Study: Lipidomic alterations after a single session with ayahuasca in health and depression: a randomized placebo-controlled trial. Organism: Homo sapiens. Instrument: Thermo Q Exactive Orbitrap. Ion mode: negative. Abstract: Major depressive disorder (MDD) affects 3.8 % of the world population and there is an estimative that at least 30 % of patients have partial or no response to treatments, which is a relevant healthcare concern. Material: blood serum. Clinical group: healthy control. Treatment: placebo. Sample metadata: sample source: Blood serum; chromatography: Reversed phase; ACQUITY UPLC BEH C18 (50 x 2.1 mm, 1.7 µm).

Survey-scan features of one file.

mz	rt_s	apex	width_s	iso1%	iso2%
383.317	486	1.0e5	6	-	-
703.212	486	9.4e4	5	-	-
778.588	486	9.0e4	4	-	-
396.983	486	7.3e4	12	-	-
141.092	487	1.6e5	19	-	-
327.254	487	1.1e5	21	-	-
377.004	487	1.0e5	9	-	-
479.287	487	1.0e5	6	-	-
341.196	487	9.3e4	13	-	-
213.113	487	7.6e4	7	-	-
302.999	487	1.3e5	17	-	-
147.963	487	8.4e4	6	-	-
122.033	487	8.2e4	5	-	-
149.061	487	8.0e4	5	-	-
522.238	488	2.5e5	80	-	-
417.340	488	1.5e5	10	-	-
685.601	488	1.4e5	10	-	-
625.287	488	1.3e5	6	-	-
415.198	488	1.1e5	11	-	-
539.467	488	9.9e4	7	-	-
137.027	489	4.4e5	9	-	-
173.082	489	1.7e5	40	-	-
538.999	489	1.4e5	12	-	-
641.261	489	1.4e5	10	-	-
313.239	489	1.2e5	8	-	-
391.288	489	1.0e5	4	-	-
661.550	489	9.0e4	17	-	-
369.301	489	1.3e5	23	-	-
217.108	489	1.3e5	4	-	-
141.024	489	1.2e5	91	-	-
371.170	489	1.0e5	12	-	-
301.129	489	1.0e5	11	-	-
209.004	489	9.6e4	13	-	-
157.051	490	1.7e5	18	-	-
563.278	490	1.6e5	15	-	-
442.979	490	1.4e5	6	-	-
126.987	490	1.0e5	18	-	-
407.186	490	9.4e4	8	-	-
548.258	491	3.7e5	33	-	-
202.030	491	1.8e5	5	-	-
397.332	491	1.7e5	15	-	-
227.165	491	1.6e5	38	-	-
466.041	491	1.4e5	14	-	-
323.221	491	1.3e5	29	-	-
663.320	491	1.3e5	7	-	-
298.247	491	1.1e5	11	-	-
459.262	491	1.1e5	7	-	-
127.077	491	9.7e4	7	-	-
543.321	491	8.0e4	12	-	-
242.221	492	3.3e5	50	-	-
255.124	492	1.2e5	22	-	-
280.236	492	1.2e5	23	-	-
229.144	492	1.2e5	10	-	-
117.056	492	1.1e5	7	-	-
449.099	492	1.1e5	10	-	-
465.567	492	2.8e5	10	-	-
276.943	492	1.7e5	11	-	-
431.228	492	1.4e5	11	-	-
565.268	492	1.2e5	7	-	-
361.187	492	1.1e5	6	-	-
253.217	493	2.8e5	51	-	-
842.591	493	1.9e5	42	-	-
273.135	493	1.3e5	21	-	-
289.129	493	1.1e5	7	-	-
471.262	493	1.0e5	24	-	-
224.993	493	9.3e4	12	-	-
597.218	494	2.6e5	4	37	56
300.081	494	1.5e5	39	-	-
681.578	494	1.5e5	11	-	-
418.913	494	1.5e5	24	-	-
159.103	494	1.3e5	15	-	-
343.176	494	1.2e5	27	-	-
113.061	494	1.2e5	54	-	-
503.286	494	1.1e5	4	-	-
561.451	494	1.0e5	5	-	-
529.269	494	9.7e4	5	-	-
463.327	494	8.7e4	5	-	-
845.610	495	1.8e5	29	-	-
267.233	495	1.6e5	17	-	-
371.208	495	1.3e5	11	-	-
112.002	495	1.2e5	6	-	-
162.020	495	1.2e5	7	-	-
446.260	495	1.2e5	4	-	-
168.030	495	1.1e5	29	-	-
390.296	495	1.1e5	5	-	-
178.124	495	1.0e5	7	-	-
816.575	495	9.6e4	10	-	-
337.205	495	9.2e4	12	-	-
259.155	495	1.3e5	13	-	-
375.166	495	1.0e5	7	-	-
633.494	496	2.1e5	25	-	-
345.155	496	1.9e5	15	-	-
333.155	496	1.5e5	11	-	-
183.033	496	1.3e5	12	-	-
403.197	496	1.2e5	25	-	-
466.337	497	2.8e5	8	-	-
217.014	497	2.5e5	13	-	-
358.946	497	1.8e5	25	-	-
369.301	497	1.7e5	81	-	-
243.160	497	1.5e5	29	-	-
163.040	497	1.1e5	6	-	-
213.015	497	9.8e4	7	-	-
390.914	497	9.5e4	3	-	-
465.430	497	4.6e5	18	-	-
465.581	497	3.5e5	12	-	-
141.011	497	3.3e5	30	-	-
270.252	497	1.8e5	22	-	-
453.395	497	1.4e5	6	-	-
299.186	497	1.3e5	6	-	-
125.097	497	1.3e5	28	-	-
315.181	497	1.1e5	8	-	-
134.865	497	1.0e5	6	-	-
525.309	498	1.9e5	8	-	-
408.287	498	1.6e5	10	-	-
123.902	498	1.3e5	9	-	-
345.228	498	8.4e4	4	-	-
437.025	499	1.9e5	34	-	-
793.567	499	1.7e5	9	-	-
301.011	499	1.4e5	13	-	-
298.157	499	1.3e5	26	-	-
373.186	500	2.0e5	42	-	-
855.592	500	1.8e5	7	-	-
466.433	500	1.8e5	13	-	-
283.192	500	1.7e5	38	-	-
141.062	500	1.4e5	15	-	-
778.587	500	1.2e5	4	-	-
116.453	500	1.2e5	23	-	-
421.300	500	1.2e5	9	-	-
100.934	500	1.8e5	23	-	-
517.280	500	1.7e5	5	-	-
285.207	500	1.7e5	11	-	-
271.228	500	1.6e5	51	-	-
586.333	500	1.5e5	8	-	-
375.203	500	1.5e5	12	-	-
448.998	500	1.5e5	12	-	-
287.045	500	1.3e5	21	-	-
625.236	500	1.2e5	4	-	-
231.087	500	9.5e4	7	-	-
141.012	501	3.4e5	20	-	-
492.247	501	3.2e5	18	-	-
647.511	501	2.4e5	47	-	-
449.099	501	2.0e5	8	-	-
537.488	501	1.9e5	25	-	-
691.338	501	1.6e5	12	-	-
116.929	501	1.4e5	29	-	-
394.981	501	1.3e5	4	-	-
186.114	501	1.3e5	19	-	-
843.595	501	1.1e5	5	-	-
192.139	501	9.8e4	7	-	-
399.203	501	8.9e4	5	-	-
509.358	502	2.6e5	10	-	-
351.221	502	1.9e5	52	-	-
245.997	502	1.7e5	14	-	-
203.029	502	1.6e5	18	-	-
301.129	502	1.4e5	4	-	-
301.165	502	1.4e5	7	-	-
327.254	502	1.2e5	4	-	-
229.108	502	1.1e5	7	-	-
224.993	503	1.5e5	10	-	-
343.176	503	1.4e5	9	-	-
478.933	503	1.3e5	8	-	-
336.910	503	2.0e5	56	-	-
249.149	503	1.0e5	5	-	-
431.228	504	1.8e5	21	-	-
551.343	504	1.7e5	9	-	-
529.269	504	1.6e5	7	-	-
337.236	505	4.6e5	13	-	-
248.080	505	2.2e5	25	-	-
407.294	505	1.9e5	8	-	-
224.023	505	1.4e5	27	-	-
301.078	505	1.3e5	7	-	-
141.012	506	3.1e5	10	-	-
228.045	506	2.3e5	27	-	-
446.260	506	2.0e5	18	-	-
778.587	506	1.9e5	7	-	-
549.295	506	1.8e5	9	-	-
532.287	506	1.7e5	27	-	-
597.255	506	1.3e5	7	-	-
203.983	506	1.2e5	14	-	-
844.607	506	2.9e5	38	-	-
731.477	506	2.3e5	23	-	-
329.160	506	1.8e5	22	-	-
694.248	506	1.8e5	7	-	-
259.119	506	1.7e5	9	-	-
135.045	507	2.2e5	20	-	-
215.129	507	1.9e5	21	-	-
387.203	507	1.7e5	30	-	-
169.017	507	1.5e5	12	-	-
229.144	507	1.4e5	13	-	-
245.103	507	1.4e5	5	-	-
412.896	508	2.5e5	34	-	-
125.043	508	1.6e5	13	-	-
159.976	508	1.4e5	17	-	-
264.946	508	1.4e5	33	-	-
259.155	508	1.3e5	11	-	-
221.999	508	1.3e5	5	-	-
415.198	508	1.2e5	7	-	-
223.028	508	1.0e5	5	-	-
217.014	508	3.2e5	12	-	-
239.129	508	1.6e5	7	-	-
140.972	508	1.6e5	26	-	-
183.033	508	1.5e5	14	-	-
485.214	508	1.4e5	7	-	-
433.316	508	1.3e5	6	-	-
478.327	508	1.3e5	12	-	-
157.051	508	1.2e5	9	-	-
521.277	509	3.6e5	55	-	-
465.234	509	1.9e5	9	-	-
182.989	509	1.4e5	5	-	-
226.145	509	1.1e5	4	-	-
172.142	510	2.5e5	14	-	-
257.103	510	1.3e5	12	-	-
312.299	510	1.2e5	12	-	-
116.080	510	1.2e5	7	-	-
663.529	511	2.4e5	13	-	-
199.046	511	2.1e5	14	-	-
465.204	511	1.9e5	7	-	-
459.262	511	1.7e5	5	-	-
118.969	511	1.7e5	18	-	-
289.129	511	1.6e5	5	-	-
853.535	511	1.4e5	9	-	-
592.321	511	1.3e5	8	-	-
137.027	511	4.0e5	16	-	-
423.384	511	3.8e5	41	-	-
336.964	511	2.1e5	42	-	-
203.991	511	2.1e5	9	-	-
525.330	511	2.0e5	9	-	-
211.134	511	1.9e5	28	-	-
178.095	511	1.2e5	12	-	-
465.583	512	3.9e5	15	-	-
509.358	512	2.8e5	7	-	-
445.267	512	2.4e5	9	-	-
359.171	512	2.3e5	15	-	-
660.554	512	2.2e5	23	-	-
393.171	512	1.9e5	9	-	-
126.905	512	1.8e5	37	-	-
438.278	512	1.8e5	25	-	-
125.097	512	1.7e5	19	-	-
241.181	512	1.3e5	32	-	-
173.046	512	1.2e5	8	-	-
217.014	513	3.1e5	6	-	-
282.252	513	2.2e5	4	-	-
140.972	513	1.8e5	24	-	-
551.342	513	1.5e5	4	-	-
396.983	513	1.5e5	10	-	-
141.063	513	1.5e5	7	-	-
487.209	513	1.4e5	3	-	-
408.287	513	1.4e5	6	-	-
162.020	514	1.5e5	12	-	-
197.963	514	1.4e5	13	-	-
659.550	514	3.6e5	22	-	-
379.252	514	2.3e5	7	-	-
301.166	514	1.3e5	6	-	-
367.261	514	1.1e5	17	-	-
141.011	515	3.3e5	7	-	-
548.298	515	2.1e5	4	-	-
141.053	515	1.3e5	12	-	-
285.134	515	9.9e4	4	-	-
391.305	516	3.0e5	23	-	-
675.542	516	1.7e5	4	-	-
215.129	516	1.5e5	13	-	-
148.970	516	1.5e5	6	-	-
315.927	516	1.3e5	7	-	-
271.192	516	1.1e5	9	-	-
203.029	517	2.1e5	19	-	-
300.262	517	1.6e5	17	-	-
127.040	517	1.6e5	6	-	-
376.296	517	1.4e5	7	-	-
320.997	517	1.0e5	8	-	-
417.341	517	3.7e5	36	-	-
687.572	517	2.9e5	22	-	-
845.674	517	1.3e5	9	-	-
326.315	517	1.2e5	7	-	-
252.979	517	8.9e4	8	-	-
465.568	518	4.0e5	6	-	-
586.333	518	2.7e5	9	-	-
282.252	518	1.9e5	5	-	-
407.293	518	1.9e5	7	-	-
239.093	518	1.4e5	9	-	-
525.330	519	2.1e5	14	-	-
931.567	519	1.8e5	3	-	-
291.008	519	1.7e5	7	-	-
360.017	519	1.3e5	20	-	-
287.150	519	9.5e4	6	-	-
391.316	519	4.3e5	17	-	-
466.042	519	1.8e5	29	-	-
375.166	519	1.5e5	11	-	-
387.330	519	1.3e5	10	-	-
118.969	520	2.2e5	17	-	-
463.293	520	2.2e5	32	-	-
446.261	520	1.9e5	12	-	-
227.165	520	1.6e5	18	-	-
479.306	520	1.6e5	11	-	-
663.530	520	1.4e5	8	-	-
793.568	521	2.8e5	39	-	-
731.477	521	2.7e5	30	-	-
625.287	521	1.9e5	18	-	-
259.155	521	1.4e5	4	-	-
141.023	522	3.5e5	15	-	-
333.155	522	2.2e5	8	-	-
116.080	522	1.9e5	16	-	-
274.962	522	1.9e5	17	-	-
442.979	522	1.4e5	6	-	-
375.294	522	4.4e5	43	-	-
101.061	522	2.1e5	73	-	-
257.240	522	1.9e5	44	-	-
357.192	522	1.5e5	59	-	-
137.027	523	4.2e5	53	-	-
325.311	523	3.9e5	29	-	-
445.267	523	3.2e5	9	-	-
411.348	523	2.3e5	45	-	-
853.535	523	2.1e5	11	-	-
495.442	523	1.9e5	12	-	-
581.515	523	1.9e5	15	-	-
389.289	523	1.8e5	6	-	-
371.170	523	1.7e5	11	-	-
475.253	523	1.6e5	14	-	-
363.043	523	1.6e5	7	-	-
378.059	523	1.4e5	5	-	-
297.280	524	3.0e5	22	-	-
681.302	524	2.0e5	4	-	-
257.140	524	1.6e5	58	-	-
389.182	524	1.4e5	8	-	-
531.285	525	4.7e5	47	-	-
372.304	525	4.5e5	5	-	-
317.160	525	2.2e5	19	-	-
545.227	525	2.1e5	5	-	-
476.986	525	1.8e5	5	-	-
259.119	525	1.7e5	10	-	-
178.045	525	1.0e5	9	-	-
141.011	525	3.4e5	20	-	-
663.319	525	3.3e5	5	-	-
116.328	525	2.9e5	55	-	-
242.176	525	2.8e5	61	-	-
778.587	525	2.7e5	11	-	-
473.282	525	2.5e5	5	-	-
565.267	525	2.3e5	27	-	-
776.615	525	2.3e5	16	-	-
403.196	525	2.2e5	14	-	-
495.318	525	2.0e5	7	-	-
203.029	525	1.8e5	8	-	-
141.061	525	1.7e5	51	-	-
914.557	525	1.4e5	4	-	-
100.934	525	1.4e5	17	-	-
213.015	525	1.4e5	7	-	-
496.341	525	1.2e5	4	-	-
407.265	526	3.6e5	13	-	-
228.205	526	3.4e5	17	-	-
542.300	526	3.2e5	31	-	-
671.296	526	2.9e5	30	-	-
515.281	526	2.8e5	35	49	-
327.180	526	2.1e5	12	-	-
509.334	526	1.7e5	17	-	-
628.344	526	1.6e5	7	-	-
200.174	526	1.5e5	15	-	-
358.946	526	1.5e5	16	-	-
186.114	526	1.2e5	20	-	-
463.328	527	2.8e5	33	-	-
377.003	527	2.3e5	15	-	-
298.156	527	2.3e5	19	-	-
794.569	527	1.8e5	8	-	-
629.340	527	1.8e5	5	-	-
178.095	527	1.6e5	11	-	-
593.515	527	1.6e5	7	-	-
932.571	527	1.4e5	6	-	-
449.099	527	1.4e5	11	-	-
123.902	527	1.3e5	12	-	-
127.076	527	1.2e5	8	-	-
580.339	527	4.5e5	7	46	-
141.022	527	3.7e5	17	-	-
525.309	527	2.9e5	55	-	-
183.033	527	2.8e5	3	-	-
621.208	527	2.7e5	34	-	-
548.314	527	2.6e5	37	-	-
276.943	527	1.7e5	12	-	-
200.945	527	1.6e5	15	-	-
228.046	527	1.6e5	4	-	-
387.329	527	1.5e5	7	-	-
697.327	528	4.2e5	17	46	-
545.284	528	4.0e5	24	-	-
844.606	528	2.2e5	7	-	-
116.453	528	1.3e5	35	-	-
299.186	528	1.2e5	9	-	-
231.087	528	1.1e5	4	-	-
433.316	529	2.1e5	15	-	-
466.583	529	2.0e5	5	-	-
677.290	529	1.5e5	7	-	-
393.171	530	2.3e5	22	-	-
299.150	530	2.1e5	68	-	-
180.067	530	1.7e5	8	-	-
375.203	530	1.5e5	13	-	-
861.550	530	4.3e5	6	-	-
665.317	530	2.5e5	11	-	-
126.905	530	2.0e5	60	-	-
319.034	530	1.9e5	27	-	-
271.119	530	1.9e5	22	-	-
245.997	530	1.9e5	8	-	-
217.088	530	1.7e5	59	-	-
101.061	530	1.4e5	4	-	-
291.008	530	1.4e5	7	-	-
